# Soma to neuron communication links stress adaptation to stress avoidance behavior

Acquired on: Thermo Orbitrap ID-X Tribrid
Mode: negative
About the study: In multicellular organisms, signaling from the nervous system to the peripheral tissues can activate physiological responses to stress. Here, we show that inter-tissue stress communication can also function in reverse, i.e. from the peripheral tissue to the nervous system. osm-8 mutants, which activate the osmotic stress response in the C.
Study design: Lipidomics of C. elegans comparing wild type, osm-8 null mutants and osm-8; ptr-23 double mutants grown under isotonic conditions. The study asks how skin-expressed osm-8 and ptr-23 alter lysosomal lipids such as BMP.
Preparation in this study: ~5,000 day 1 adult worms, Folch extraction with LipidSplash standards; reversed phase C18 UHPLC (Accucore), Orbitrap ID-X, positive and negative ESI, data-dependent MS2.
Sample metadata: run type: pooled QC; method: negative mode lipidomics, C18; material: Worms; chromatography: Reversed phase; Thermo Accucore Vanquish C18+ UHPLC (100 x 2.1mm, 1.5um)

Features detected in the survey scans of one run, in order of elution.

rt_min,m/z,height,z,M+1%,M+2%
0.62,473.2826,3.9e5,1,25,-
0.62,293.1796,1.2e5,-,-,-
0.64,433.1169,4.0e5,1,29,34
0.64,282.0843,1.3e5,-,-,-
0.64,460.1360,1.2e5,-,-,-
0.64,436.2467,1.1e5,-,-,-
0.64,325.1841,7.5e4,-,-,-
0.64,332.0589,6.9e4,-,-,-
0.64,477.1512,6.1e4,-,-,-
0.64,859.3387,5.9e4,-,-,-
0.64,349.1056,4.9e4,-,-,-
0.64,543.2231,4.9e4,-,-,-
0.64,263.9496,4.7e4,-,-,-
0.64,381.9234,4.6e4,-,-,-
0.64,297.0973,4.5e4,-,-,-
0.64,425.1583,4.5e4,-,-,-
0.67,274.0390,3.7e5,-,-,-
0.67,353.0134,3.6e5,-,-,-
0.67,427.0323,2.1e5,-,-,-
0.67,355.0104,1.4e5,-,-,-
0.67,357.1067,1.4e5,-,-,-
0.67,347.0572,1.3e5,-,-,-
0.67,341.0988,1.2e5,-,-,-
0.67,278.9948,1.1e5,-,-,-
0.67,275.0691,9.8e4,-,-,-
0.67,333.1110,8.2e4,-,-,-
0.67,263.0691,6.9e4,-,-,-
0.67,381.1319,6.8e4,-,-,-
0.67,367.1163,6.7e4,-,-,-
0.67,269.0432,5.4e4,-,-,-
0.67,295.0953,5.0e4,-,-,-
0.67,291.0641,4.7e4,-,-,-
0.67,365.1007,4.5e4,-,-,-
0.69,355.1097,3.5e5,-,-,-
0.69,382.1287,1.7e5,-,-,-
0.69,293.0796,1.1e5,-,-,-
0.69,409.1634,6.8e4,-,-,-
0.69,365.1371,6.7e4,-,-,-
0.69,393.1682,5.2e4,-,-,-
0.69,323.0901,5.1e4,-,-,-
